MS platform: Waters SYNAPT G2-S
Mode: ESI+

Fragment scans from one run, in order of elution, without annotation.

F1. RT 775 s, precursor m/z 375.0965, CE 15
306.3599=100,
325.9973=94,
340.1941=73,
315.1968=72,
242.0784=63,
241.0994=61,
359.0624=61,
196.0968=56,
258.8813=54,
341.0112=52,
176.1265=51,
153.0698=49,
204.1153=49,
280.1593=46

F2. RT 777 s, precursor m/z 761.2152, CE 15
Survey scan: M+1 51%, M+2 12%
281.0492=100,
283.0471=95,
282.0497=82,
207.0325=56,
281.0557=54,
221.0863=46,
343.0125=45,
341.0170=42,
761.2146=39,
505.0988=36,
147.0665=34,
266.9986=32,
357.0676=29,
221.0814=27

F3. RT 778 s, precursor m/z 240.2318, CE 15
177.0033=100,
211.0265=90,
163.9263=85,
225.1089=85,
182.9247=79,
208.9702=79,
139.9569=77,
199.1012=77,
162.9893=77,
224.9680=73,
157.1214=71,
228.1635=67,
142.0551=62,
180.0143=62

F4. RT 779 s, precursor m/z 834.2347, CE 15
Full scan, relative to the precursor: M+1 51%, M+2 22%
355.0685=100,
281.0505=58,
221.0831=48,
282.0513=46,
356.0706=46,
266.9978=40,
834.2373=29,
147.0662=26,
283.0491=22,
207.0334=21,
222.0868=17,
357.0620=17,
415.0382=16,
341.0205=15

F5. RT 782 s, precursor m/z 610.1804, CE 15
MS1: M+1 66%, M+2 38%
355.0695=100,
221.0854=71,
281.0512=67,
356.0672=49,
266.9979=45,
357.0641=32,
415.0380=25,
268.0000=23,
147.0665=19,
403.9875=18,
366.2473=17,
283.0418=14,
285.0060=11,
304.8210=11

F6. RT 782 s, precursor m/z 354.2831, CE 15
250.9661=100,
268.9762=97,
234.1598=92,
214.1556=69,
112.0730=66,
134.1212=66,
298.3575=65,
162.0524=52,
281.1990=52,
112.0480=51,
126.1270=43,
302.1919=43,
175.1471=42,
117.0502=41

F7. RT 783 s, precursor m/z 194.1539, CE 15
138.9518=100,
156.9622=33,
174.9731=17,
166.1557=12,
178.0985=11,
110.0956=9,
108.0815=9,
162.9881=9,
134.0960=8,
107.0488=7,
194.1561=6,
138.0895=6,
137.0812=6,
129.1132=5

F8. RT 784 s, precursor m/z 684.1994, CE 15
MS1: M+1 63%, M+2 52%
341.0166=100,
207.0316=38,
221.0845=35,
355.0673=32,
429.0848=31,
430.0872=27,
266.9979=25,
342.0178=24,
147.0651=24,
281.0500=23,
222.0858=16,
429.0943=15,
343.0150=14,
324.9887=13

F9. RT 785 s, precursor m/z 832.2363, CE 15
355.0688=100,
281.0507=67,
221.0842=43,
266.9972=39,
356.0671=29,
207.0331=21,
357.0641=18,
341.0193=18,
832.2437=16,
147.0653=16,
832.2296=13,
357.0727=12,
430.0891=12,
341.0112=11

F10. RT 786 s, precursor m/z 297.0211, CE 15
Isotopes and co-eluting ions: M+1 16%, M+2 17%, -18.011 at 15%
198.9217=100,
248.9888=87,
122.0617=76,
255.1781=73,
265.0172=67,
137.0094=49,
281.0465=48,
282.0514=41,
252.1977=40,
192.9835=36,
268.2604=36,
178.9658=35,
236.2106=35,
230.9391=33

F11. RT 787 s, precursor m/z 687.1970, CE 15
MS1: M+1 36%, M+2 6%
343.0156=100,
341.0191=99,
431.0848=77,
147.0663=62,
221.0860=39,
355.0638=38,
344.0202=34,
222.0898=34,
207.0319=31,
687.1935=31,
342.0203=30,
266.9988=28,
432.0753=26,
223.0825=25

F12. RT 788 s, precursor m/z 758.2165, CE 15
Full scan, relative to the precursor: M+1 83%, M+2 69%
281.0505=100,
341.0163=62,
221.0845=29,
207.0331=28,
326.9649=26,
147.0662=23,
355.0699=23,
758.2215=21,
415.0348=20,
282.0512=20,
503.1054=19,
342.0171=19,
429.0888=17,
266.9983=17

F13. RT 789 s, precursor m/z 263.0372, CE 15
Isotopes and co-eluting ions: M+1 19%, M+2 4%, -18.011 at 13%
106.0634=100,
191.0856=75,
154.0848=60,
160.0748=53,
246.0228=51,
177.7865=48,
232.1349=48,
182.9597=44,
122.0976=41,
142.0324=41,
175.1359=40,
204.1212=40,
233.1273=40,
134.0958=38

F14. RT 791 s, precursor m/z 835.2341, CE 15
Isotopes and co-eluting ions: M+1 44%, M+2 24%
221.0845=100,
355.0680=99,
281.0475=97,
282.0513=67,
283.0493=66,
356.0672=59,
358.0674=52,
357.0601=43,
281.0559=41,
356.0791=34,
341.0165=34,
266.9958=33,
267.9926=33,
207.0323=31

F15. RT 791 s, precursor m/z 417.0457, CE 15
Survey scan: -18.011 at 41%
385.9570=100,
195.1280=97,
326.9684=75,
384.9530=71,
328.0897=66,
384.9618=64,
206.1352=62,
380.2425=59,
228.9995=58,
121.0300=53,
220.1360=53,
261.1271=51,
313.0779=51,
377.1165=51

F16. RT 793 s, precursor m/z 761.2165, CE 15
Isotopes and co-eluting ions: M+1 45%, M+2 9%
283.0494=100,
343.0120=78,
281.0500=55,
282.0487=51,
341.0136=38,
431.0880=35,
149.0443=33,
342.0152=32,
281.0547=31,
344.0119=27,
266.9996=22,
357.0617=19,
209.0301=18,
207.0330=18

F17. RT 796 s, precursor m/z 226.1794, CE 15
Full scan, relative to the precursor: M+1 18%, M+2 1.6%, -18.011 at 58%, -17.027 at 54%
209.1520=100,
137.0836=92,
192.9767=89,
107.0851=83,
124.9705=82,
112.0772=80,
129.1441=78,
192.1773=78,
144.0815=73,
201.7791=70,
195.1909=69,
171.1027=63,
148.1155=60,
169.0806=57

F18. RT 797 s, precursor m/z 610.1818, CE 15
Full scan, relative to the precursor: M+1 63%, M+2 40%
266.9988=100,
355.0681=93,
221.0846=47,
147.0667=36,
281.0516=31,
400.9837=30,
357.0679=18,
268.0007=18,
415.0417=16,
356.0702=15,
149.0441=15,
527.6905=13,
268.9972=11,
402.9803=10

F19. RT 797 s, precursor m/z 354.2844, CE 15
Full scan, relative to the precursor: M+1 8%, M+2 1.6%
154.0820=100,
217.1071=83,
267.0012=79,
303.9214=72,
215.8347=69,
210.1174=67,
135.0453=65,
180.1195=57,
212.8941=53,
168.0956=49,
268.9732=48,
292.2564=48,
154.0637=47,
225.0070=44

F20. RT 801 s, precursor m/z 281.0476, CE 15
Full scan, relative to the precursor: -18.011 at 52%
198.9178=100,
281.0499=41,
216.9254=30,
165.8281=28,
124.0740=18,
214.0467=18,
248.9914=17,
224.0411=17,
200.9157=15,
216.7701=14,
104.0808=14,
247.8589=14,
151.0216=13,
261.9226=13

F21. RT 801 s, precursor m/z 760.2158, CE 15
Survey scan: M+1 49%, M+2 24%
281.0497=100,
282.0501=73,
341.0182=45,
283.0476=42,
147.0658=33,
221.0837=29,
342.0159=25,
149.0462=19,
417.0351=19,
207.0312=17,
326.9641=17,
760.2214=16,
222.0859=16,
431.0783=14

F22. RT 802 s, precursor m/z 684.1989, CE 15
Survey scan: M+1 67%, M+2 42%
341.0163=100,
429.0877=46,
221.0841=36,
355.0677=23,
342.0182=22,
207.0320=21,
266.9990=18,
281.0508=16,
430.0867=14,
147.0649=13,
343.0142=13,
356.0690=10,
400.9795=9,
267.9975=8

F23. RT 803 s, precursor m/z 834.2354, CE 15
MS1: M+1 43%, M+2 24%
355.0676=100,
357.0635=97,
281.0486=87,
356.0673=77,
221.0847=63,
341.0165=54,
207.0318=50,
267.0015=48,
834.2309=43,
283.0476=38,
281.0554=35,
267.9974=35,
222.0824=31,
282.0478=29

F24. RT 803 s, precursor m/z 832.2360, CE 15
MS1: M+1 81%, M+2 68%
355.0688=100,
281.0503=67,
221.0826=51,
356.0676=40,
266.9979=31,
341.0149=21,
147.0657=19,
207.0320=17,
357.0673=16,
283.0482=16,
832.2393=14,
415.0359=13,
282.0525=12,
400.9838=12

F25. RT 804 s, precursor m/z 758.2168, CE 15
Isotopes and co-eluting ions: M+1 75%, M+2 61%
281.0500=100,
341.0175=51,
282.0515=27,
147.0657=23,
221.0840=22,
207.0319=18,
355.0673=18,
429.0855=18,
503.1044=17,
342.0154=16,
326.9631=15,
758.2176=15,
283.0484=14,
415.0336=13

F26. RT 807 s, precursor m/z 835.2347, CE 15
355.0679=100,
356.0681=94,
281.0499=54,
357.0644=54,
456.4679=40,
266.9981=39,
282.0442=39,
221.0834=38,
343.0165=36,
415.0370=33,
282.0540=31,
356.0786=26,
835.2332=26,
267.9969=25

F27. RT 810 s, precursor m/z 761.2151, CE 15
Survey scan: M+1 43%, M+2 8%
281.0504=100,
282.0504=83,
283.0472=45,
147.0646=43,
343.0170=39,
282.0562=33,
341.0205=29,
221.0842=28,
761.2188=25,
207.0331=24,
329.9607=21,
328.9610=21,
149.0439=20,
285.0437=20

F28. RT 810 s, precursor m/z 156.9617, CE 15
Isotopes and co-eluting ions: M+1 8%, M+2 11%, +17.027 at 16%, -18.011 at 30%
140.9454=100

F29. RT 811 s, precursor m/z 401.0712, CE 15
183.1395=100,
227.1473=61,
162.0928=52,
383.0598=51,
245.0270=50,
316.9258=45,
249.0776=43,
401.0722=43,
204.1256=40,
229.1469=40,
281.0496=39,
263.0377=34,
283.2697=33,
332.2456=33

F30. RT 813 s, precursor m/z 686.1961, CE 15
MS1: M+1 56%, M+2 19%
341.0179=100,
343.0144=79,
355.0684=52,
222.0834=41,
207.0326=40,
281.0525=35,
147.0663=33,
221.0825=30,
282.0486=29,
208.0331=28,
432.0860=27,
431.0857=27,
430.0854=26,
266.9993=24

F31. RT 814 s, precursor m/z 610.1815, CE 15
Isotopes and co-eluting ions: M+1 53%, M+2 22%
266.9983=100,
221.0833=66,
357.0641=41,
355.0685=31,
268.0001=28,
355.0768=28,
281.0478=27,
355.0612=27,
283.0485=25,
147.0647=24,
270.1877=24,
222.0878=22,
356.0652=21,
556.7251=20

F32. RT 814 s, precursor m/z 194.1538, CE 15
138.9521=100,
156.9618=65,
108.0806=21,
122.0949=12,
179.1149=12,
189.0502=12,
180.1744=10,
194.1550=9,
165.1122=8,
137.9696=8,
138.0860=8,
120.9411=7,
137.1016=7,
154.0684=7

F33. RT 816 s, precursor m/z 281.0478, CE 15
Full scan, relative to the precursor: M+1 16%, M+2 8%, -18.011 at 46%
198.9171=100,
212.1216=25,
192.2199=21,
277.6915=18,
197.9275=17,
124.0603=16,
200.9068=15,
228.1038=15,
199.9158=14,
191.0016=13,
137.8704=13,
144.1401=13,
199.1280=13,
182.9524=12

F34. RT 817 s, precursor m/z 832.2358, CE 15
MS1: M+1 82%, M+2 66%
355.0681=100,
281.0506=87,
221.0840=36,
341.0168=32,
266.9982=26,
357.0667=23,
356.0750=22,
356.0667=21,
147.0659=19,
832.2327=17,
429.0877=17,
326.9633=15,
415.0386=13,
342.0187=12

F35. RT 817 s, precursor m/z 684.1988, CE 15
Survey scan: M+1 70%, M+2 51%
341.0171=100,
429.0863=47,
221.0841=42,
355.0677=39,
281.0505=36,
207.0315=30,
147.0655=27,
430.0871=19,
342.0172=19,
684.2023=17,
400.9826=17,
266.9951=16,
222.0880=14,
267.0017=14

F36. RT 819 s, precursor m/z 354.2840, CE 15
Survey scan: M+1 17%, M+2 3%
250.9673=100,
339.1868=88,
267.0008=87,
113.0205=83,
181.0641=55,
198.9184=48,
251.9739=46,
252.9454=44,
296.2959=41,
253.9642=38,
216.9310=37,
278.8815=36,
209.9767=32,
341.1684=32

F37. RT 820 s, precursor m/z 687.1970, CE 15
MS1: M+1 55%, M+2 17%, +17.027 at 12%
431.0837=100,
341.0159=99,
356.0729=97,
343.0141=93,
357.0651=53,
342.0208=50,
221.0842=36,
149.0617=35,
283.0454=33,
355.0640=33,
430.0800=33,
429.0835=32,
227.1935=30,
687.2019=28

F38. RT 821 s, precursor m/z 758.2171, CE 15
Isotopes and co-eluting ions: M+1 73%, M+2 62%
281.0500=100,
221.0841=35,
341.0157=30,
282.0495=29,
355.0684=23,
207.0322=19,
429.0861=18,
147.0658=17,
415.0323=17,
342.0152=14,
266.9991=12,
503.1062=11,
758.2158=10,
343.0149=10

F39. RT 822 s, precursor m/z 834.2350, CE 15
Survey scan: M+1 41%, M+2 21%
355.0693=100,
281.0510=64,
356.0684=54,
357.0637=35,
834.2314=35,
282.0520=34,
342.0154=33,
221.0840=33,
266.9941=28,
809.9358=26,
147.0645=23,
283.0451=21,
318.9288=20,
284.0470=19

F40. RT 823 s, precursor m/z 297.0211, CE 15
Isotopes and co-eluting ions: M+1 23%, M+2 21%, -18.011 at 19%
198.9174=100,
281.0518=56,
176.9813=40,
282.0492=38,
249.9906=35,
146.0943=34,
195.1243=32,
155.0881=29,
194.9975=28,
199.9184=27,
127.0589=26,
182.9252=26,
250.9832=25,
265.0214=23

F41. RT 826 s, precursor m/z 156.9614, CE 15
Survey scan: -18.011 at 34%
140.9714=100,
110.0706=81,
156.9607=60,
122.9563=46

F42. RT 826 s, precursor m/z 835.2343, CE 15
357.0685=100,
221.0858=62,
355.0679=61,
835.2295=56,
283.0485=48,
282.0503=45,
281.0507=36,
356.0674=32,
820.4314=31,
430.0971=28,
328.9659=28,
266.9951=27,
401.0043=25,
355.0616=24

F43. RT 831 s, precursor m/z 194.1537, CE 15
138.9511=100,
156.9626=42,
164.1059=21,
186.1587=21,
156.9743=7,
154.9820=6,
167.0860=5,
155.0829=4,
178.1208=4,
136.1153=4,
140.0497=3,
137.9703=3,
130.0645=3,
140.9819=3

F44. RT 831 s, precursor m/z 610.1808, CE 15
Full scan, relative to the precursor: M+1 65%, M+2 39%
266.9992=100,
355.0741=61,
281.0521=58,
355.0639=42,
356.0701=37,
221.0847=34,
282.0521=25,
356.0616=23,
147.0670=18,
222.0872=17,
270.8128=17,
267.9946=14,
357.0658=14,
400.9781=14

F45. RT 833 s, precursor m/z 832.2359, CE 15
355.0694=100,
281.0484=88,
221.0843=72,
356.0674=60,
341.0175=48,
266.9997=43,
207.0339=28,
282.0509=20,
326.9641=18,
357.0627=18,
283.0480=16,
342.0167=16,
832.2303=15,
792.6863=14

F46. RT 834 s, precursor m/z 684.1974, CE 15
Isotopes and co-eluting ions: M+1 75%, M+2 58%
341.0163=100,
429.0888=46,
355.0681=44,
221.0838=37,
207.0325=30,
342.0178=23,
266.9994=21,
147.0657=19,
281.0496=18,
430.0861=17,
343.0137=14,
356.0687=11,
684.1987=11,
324.9835=10

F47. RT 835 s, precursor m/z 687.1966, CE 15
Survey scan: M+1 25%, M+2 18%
341.0155=100,
342.0159=91,
221.0844=83,
431.0819=82,
209.0294=58,
357.0631=51,
207.0312=48,
355.0670=45,
343.0102=38,
225.0415=37,
343.0182=36,
147.0640=33,
266.9991=33,
192.9983=31

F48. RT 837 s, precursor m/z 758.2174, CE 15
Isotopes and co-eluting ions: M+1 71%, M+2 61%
281.0495=100,
341.0174=31,
221.0841=25,
282.0513=23,
342.0161=22,
355.0697=21,
326.9648=21,
207.0319=19,
147.0656=19,
415.0354=16,
429.0877=12,
503.1038=12,
266.9973=11,
283.0480=10

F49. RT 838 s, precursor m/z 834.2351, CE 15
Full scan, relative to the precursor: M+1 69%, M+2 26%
355.0690=100,
356.0708=86,
281.0523=52,
221.0824=45,
357.0705=30,
266.9984=28,
207.0325=27,
282.0482=26,
357.0612=24,
281.0452=24,
343.0135=20,
222.0834=20,
147.0652=20,
358.0638=20

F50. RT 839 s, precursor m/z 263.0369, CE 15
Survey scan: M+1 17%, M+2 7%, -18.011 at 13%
116.0192=100,
121.0756=92,
218.0805=69,
233.1613=64,
129.0720=54,
179.1236=54,
219.1467=50,
248.0876=49,
131.0764=48,
113.0225=46,
228.0155=45,
246.1825=40,
247.1782=40,
147.0831=40

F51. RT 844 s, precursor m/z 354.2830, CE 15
207.2207=100,
206.0013=65,
266.9987=64,
158.0569=30,
251.9703=24,
316.2983=22,
175.1201=22,
154.0890=18,
255.1861=17,
151.0859=15,
270.2127=15,
290.7590=14,
285.8984=13,
103.9575=13

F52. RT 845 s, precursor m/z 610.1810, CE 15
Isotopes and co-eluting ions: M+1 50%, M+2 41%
266.9971=100,
355.0683=88,
281.0497=58,
356.0698=24,
473.3001=23,
268.0003=21,
147.0650=17,
221.0863=15,
382.7864=15,
221.0805=14,
400.9851=13,
566.7896=13,
357.0585=12,
268.9979=12

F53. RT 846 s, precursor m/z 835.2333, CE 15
283.0473=100,
281.0499=99,
357.0686=97,
355.0719=80,
356.0703=68,
282.0495=47,
355.0648=47,
207.0316=47,
221.0850=43,
266.9984=34,
222.0875=33,
503.6740=27,
341.0177=27,
134.1429=26

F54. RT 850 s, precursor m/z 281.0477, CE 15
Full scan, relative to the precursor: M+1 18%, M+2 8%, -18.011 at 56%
198.9176=100,
224.8236=17,
241.9955=16,
199.9165=15,
120.9562=15,
188.2011=14,
134.0236=14,
225.2470=13,
263.1842=12,
104.0488=12,
182.9244=11,
200.9180=11,
191.0018=11,
232.2506=11

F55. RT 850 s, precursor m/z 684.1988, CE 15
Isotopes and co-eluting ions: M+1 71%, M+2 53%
341.0169=100,
429.0844=72,
355.0697=41,
207.0323=37,
342.0170=35,
221.0851=32,
266.9979=25,
684.2016=23,
147.0659=21,
430.0856=16,
281.0524=16,
324.9856=14,
282.0514=13,
343.0123=13

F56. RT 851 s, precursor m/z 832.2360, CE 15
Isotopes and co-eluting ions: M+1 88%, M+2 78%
355.0684=100,
281.0490=70,
221.0838=51,
267.0007=28,
341.0182=22,
356.0688=22,
357.0662=20,
282.0526=16,
503.1015=16,
266.9958=15,
400.9855=15,
832.2402=13,
222.0852=12,
147.0646=10

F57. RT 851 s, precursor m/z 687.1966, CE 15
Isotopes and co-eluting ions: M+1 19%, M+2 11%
342.0151=100,
343.0160=94,
341.0186=89,
431.0835=81,
281.0511=57,
221.0862=47,
433.0847=47,
355.0685=46,
207.0331=44,
610.2490=41,
400.9794=38,
585.8351=37,
344.0171=36,
282.0525=35

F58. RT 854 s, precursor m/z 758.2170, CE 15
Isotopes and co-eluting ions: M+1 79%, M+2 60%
281.0505=100,
341.0162=44,
221.0839=29,
429.0871=25,
147.0662=20,
758.2234=19,
342.0167=17,
503.1072=17,
355.0709=16,
415.0347=15,
326.9648=14,
207.0292=12,
282.0495=12,
504.1067=11

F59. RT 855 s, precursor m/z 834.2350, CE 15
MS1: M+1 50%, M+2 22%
355.0686=100,
221.0840=71,
357.0644=45,
281.0476=33,
282.0476=27,
356.0695=24,
281.0549=23,
341.0192=21,
342.0188=21,
343.0160=18,
147.0663=17,
283.0478=17,
268.9948=16,
222.0891=15

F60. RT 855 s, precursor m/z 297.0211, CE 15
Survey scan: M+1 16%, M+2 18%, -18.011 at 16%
198.9155=100,
198.9210=95,
205.0156=73,
281.0541=58,
215.1149=52,
284.1532=50,
216.9302=45,
248.9872=31,
252.1948=31,
267.0060=31,
149.0432=30,
182.0756=30,
205.1229=29,
267.0374=28

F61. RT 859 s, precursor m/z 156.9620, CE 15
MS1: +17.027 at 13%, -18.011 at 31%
154.0714=100,
139.0316=61,
128.0659=58,
138.9529=42

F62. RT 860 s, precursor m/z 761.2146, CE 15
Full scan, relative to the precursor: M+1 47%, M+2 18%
281.0502=100,
283.0482=64,
341.0162=53,
147.0651=52,
761.2174=47,
705.1841=39,
126.0079=37,
505.1005=31,
326.9625=29,
282.0462=25,
417.0403=25,
756.0414=23,
504.1059=22,
301.0567=21

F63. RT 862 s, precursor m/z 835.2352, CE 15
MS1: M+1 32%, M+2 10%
281.0512=100,
357.0641=99,
355.0714=98,
356.0692=95,
283.0487=68,
282.0507=50,
811.0500=50,
207.0308=47,
221.0853=43,
343.0171=43,
342.0176=41,
804.2255=40,
835.2288=37,
668.9640=35

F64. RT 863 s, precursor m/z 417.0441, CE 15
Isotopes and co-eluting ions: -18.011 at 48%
149.0232=100,
299.2245=43,
326.9686=43,
397.0880=40,
176.1120=39,
328.9622=32,
354.2827=30,
208.1599=28,
384.9558=28,
378.8710=26,
248.1643=23,
386.7948=22,
315.1544=21,
349.8907=20

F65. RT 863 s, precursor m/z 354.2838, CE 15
111.0457=100,
206.9979=71,
171.0472=66,
266.9980=66,
252.9694=54,
183.0943=53,
192.1222=50,
276.7494=50,
304.0977=50,
340.1891=50,
335.1402=46,
234.1483=43,
296.9167=41,
308.2177=41

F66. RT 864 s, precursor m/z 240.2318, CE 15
240.2339=100,
138.9503=47,
139.1243=42,
167.0662=42,
195.0132=41,
224.1061=39,
227.1707=36,
185.1371=35,
168.9590=32,
184.0646=32,
107.0493=30,
234.7935=25,
177.0065=24,
197.1316=24

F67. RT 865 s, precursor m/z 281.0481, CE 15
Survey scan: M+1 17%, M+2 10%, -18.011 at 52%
198.9177=100,
250.9668=40,
275.1912=30,
202.0532=28,
119.1260=27,
276.8401=24,
270.8456=23,
265.0200=23,
256.9862=22,
140.0604=22,
218.0903=21,
187.1658=20,
216.9258=20,
241.9354=20

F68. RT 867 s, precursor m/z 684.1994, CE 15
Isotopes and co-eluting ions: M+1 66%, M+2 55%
341.0144=100,
429.0876=83,
341.0218=65,
207.0318=60,
342.0174=58,
355.0704=46,
430.0886=39,
221.0855=32,
343.0157=31,
266.9956=26,
431.0870=24,
684.1931=16,
222.0852=15,
281.0479=15

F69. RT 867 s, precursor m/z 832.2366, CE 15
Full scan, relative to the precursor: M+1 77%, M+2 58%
355.0683=100,
281.0504=67,
356.0695=50,
221.0842=47,
341.0194=23,
266.9957=21,
147.0663=15,
415.0383=14,
267.0015=13,
400.9839=12,
282.0494=12,
357.0686=11,
149.0426=9,
207.0323=8

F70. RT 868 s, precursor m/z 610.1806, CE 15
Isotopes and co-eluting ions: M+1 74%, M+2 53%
355.0687=100,
356.0736=54,
281.0501=49,
221.0850=37,
266.9972=35,
222.0805=18,
357.0693=17,
207.0316=15,
341.0169=13,
285.0068=12,
282.0475=12,
610.1738=11,
147.0642=11,
149.0440=9

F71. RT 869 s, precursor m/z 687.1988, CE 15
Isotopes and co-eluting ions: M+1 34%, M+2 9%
222.0838=100,
343.0122=85,
344.0107=80,
431.0854=76,
221.0842=74,
341.0173=68,
342.0130=57,
147.0660=51,
432.0819=46,
342.0209=43,
357.0663=37,
402.9762=36,
604.3303=34,
281.0526=32

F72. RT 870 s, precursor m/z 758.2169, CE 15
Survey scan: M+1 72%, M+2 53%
281.0499=100,
341.0186=45,
221.0846=38,
429.0872=31,
282.0516=28,
207.0340=24,
147.0656=22,
326.9674=20,
355.0688=20,
503.1036=19,
283.0465=16,
415.0332=14,
342.0157=13,
266.9988=13

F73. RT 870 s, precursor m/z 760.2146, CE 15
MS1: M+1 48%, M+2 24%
281.0506=100,
355.0693=62,
282.0492=59,
283.0469=58,
390.0347=50,
147.0650=50,
341.0176=49,
207.0348=32,
415.0315=24,
618.6379=23,
342.0192=23,
344.0188=21,
505.0960=21,
429.0869=20

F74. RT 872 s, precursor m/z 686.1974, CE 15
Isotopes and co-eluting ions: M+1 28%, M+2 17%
221.0825=100,
342.0196=97,
341.0146=87,
207.0327=74,
343.0150=59,
281.0513=42,
430.0903=40,
147.0649=39,
429.0842=38,
356.0712=37,
266.9982=36,
431.0846=30,
208.0302=28,
402.9848=23

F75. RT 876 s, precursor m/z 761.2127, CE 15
281.0500=100,
283.0480=90,
343.0140=84,
207.0303=57,
341.0157=55,
342.0166=55,
282.0471=48,
221.0844=40,
147.0674=37,
223.0839=35,
431.0818=33,
326.9589=31,
542.5989=30,
209.0287=29

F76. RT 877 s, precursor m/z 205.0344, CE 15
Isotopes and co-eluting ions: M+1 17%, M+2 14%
192.1361=100,
193.1470=96,
178.1221=45,
177.1189=15,
163.0975=14,
176.1058=14,
148.0756=11,
122.9562=10,
108.0429=10,
195.0173=9,
122.0628=9,
135.0823=8,
164.0599=8,
161.9324=7

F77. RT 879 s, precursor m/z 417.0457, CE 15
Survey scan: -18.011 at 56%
329.2361=100,
240.8929=11,
280.8893=8,
149.0223=6,
277.1848=6,
364.8835=5,
413.8138=5,
329.3101=4,
289.9005=4,
182.0280=4,
394.3180=4,
109.0991=4,
172.1501=4,
294.1589=4

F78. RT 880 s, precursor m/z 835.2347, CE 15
357.0655=100,
355.0677=89,
356.0686=52,
221.0821=49,
283.0489=46,
281.0533=39,
282.0482=37,
835.2374=31,
627.9080=28,
744.2856=28,
147.0660=28,
268.0000=27,
358.0689=27,
778.0734=26

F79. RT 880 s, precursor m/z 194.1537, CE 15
138.9513=100,
156.9621=50,
178.1228=15,
194.1530=13,
152.1220=9,
136.0875=8,
140.1096=5,
130.0647=4,
106.0645=4,
124.0765=4,
140.1266=4,
138.1266=4,
153.1372=4,
146.9344=3

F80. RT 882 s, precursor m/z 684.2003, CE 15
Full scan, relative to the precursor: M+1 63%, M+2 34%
341.0168=100,
429.0887=45,
221.0852=32,
266.9988=32,
355.0674=29,
281.0483=26,
342.0175=22,
324.9868=18,
343.0136=18,
207.0364=15,
400.9834=14,
431.0841=14,
684.2008=12,
147.0643=11

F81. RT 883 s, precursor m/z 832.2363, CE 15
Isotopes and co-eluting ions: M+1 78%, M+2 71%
355.0692=100,
281.0511=93,
341.0174=58,
221.0834=53,
266.9997=45,
357.0659=25,
356.0741=19,
282.0522=17,
149.0454=17,
415.0361=17,
342.0165=16,
326.9673=16,
207.0322=15,
147.0644=15

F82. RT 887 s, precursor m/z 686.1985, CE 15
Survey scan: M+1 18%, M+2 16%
431.0870=100,
342.0155=92,
341.0168=85,
343.0166=60,
356.0702=53,
266.9970=51,
432.0881=44,
281.0509=42,
221.0826=36,
430.0907=36,
147.0641=31,
343.0078=30,
223.0816=29,
429.0822=29

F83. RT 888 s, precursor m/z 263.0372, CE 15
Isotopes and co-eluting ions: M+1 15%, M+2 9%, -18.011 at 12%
143.1603=100,
230.0863=87,
200.0388=72,
182.9286=64,
182.9091=45,
131.0686=44,
133.0830=44,
229.2079=44,
208.1091=42,
165.0381=41,
240.1436=41,
208.0271=40,
122.1045=38,
172.1104=38

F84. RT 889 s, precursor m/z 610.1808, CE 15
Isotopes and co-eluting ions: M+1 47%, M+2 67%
355.0679=100,
356.0718=45,
221.0833=39,
266.9975=36,
281.0492=25,
268.0019=23,
149.0475=22,
222.0858=20,
415.0329=15,
281.0554=15,
207.0319=14,
284.0475=14,
265.0182=11,
267.9957=10

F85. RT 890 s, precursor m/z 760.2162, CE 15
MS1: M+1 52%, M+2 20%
281.0492=100,
283.0469=56,
282.0512=54,
341.0162=48,
147.0662=37,
342.0157=34,
154.0042=30,
326.9638=25,
266.9936=20,
343.0144=19,
355.0709=17,
504.1069=16,
416.0385=16,
283.0565=15

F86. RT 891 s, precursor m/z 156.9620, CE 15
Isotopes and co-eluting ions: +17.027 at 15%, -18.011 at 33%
116.0579=100,
112.0864=37,
138.9503=25,
119.0596=22,
142.0798=18

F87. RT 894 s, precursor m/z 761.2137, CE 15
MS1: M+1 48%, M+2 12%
281.0495=100,
282.0513=93,
283.0487=72,
343.0139=51,
341.0156=42,
207.0337=36,
761.2166=35,
626.2258=34,
344.0141=26,
266.9989=26,
221.0868=25,
417.0301=23,
149.0609=22,
208.0332=22

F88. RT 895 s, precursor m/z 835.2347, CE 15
357.0681=100,
355.0702=96,
281.0519=80,
356.0709=71,
282.0502=68,
221.0860=53,
222.0842=48,
343.0122=44,
356.0600=44,
282.0566=40,
835.2287=37,
268.0005=35,
326.9650=33,
268.9949=30

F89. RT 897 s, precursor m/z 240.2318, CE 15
240.2320=100,
122.9572=69,
224.1132=61,
177.0653=54,
177.0043=47,
205.0385=43,
162.9860=37,
184.0958=37,
110.0692=35,
156.1015=35,
165.9827=33,
129.0673=29,
196.0712=29,
131.0701=28

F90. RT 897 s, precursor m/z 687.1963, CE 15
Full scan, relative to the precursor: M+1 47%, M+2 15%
343.0166=100,
357.0672=59,
344.0163=43,
221.0820=41,
342.0121=32,
431.0848=31,
207.0312=28,
268.9965=27,
341.0174=25,
355.0731=24,
267.9979=23,
429.0870=22,
343.0074=22,
266.9991=21

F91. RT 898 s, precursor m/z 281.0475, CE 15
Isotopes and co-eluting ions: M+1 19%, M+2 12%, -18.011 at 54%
198.9174=100,
262.2418=21,
202.0515=16,
218.2020=15,
231.1142=15,
250.9712=14,
205.0209=13,
197.1401=12,
265.0213=12,
160.0599=12,
248.7596=12,
188.9103=11,
268.9734=11,
248.9902=11
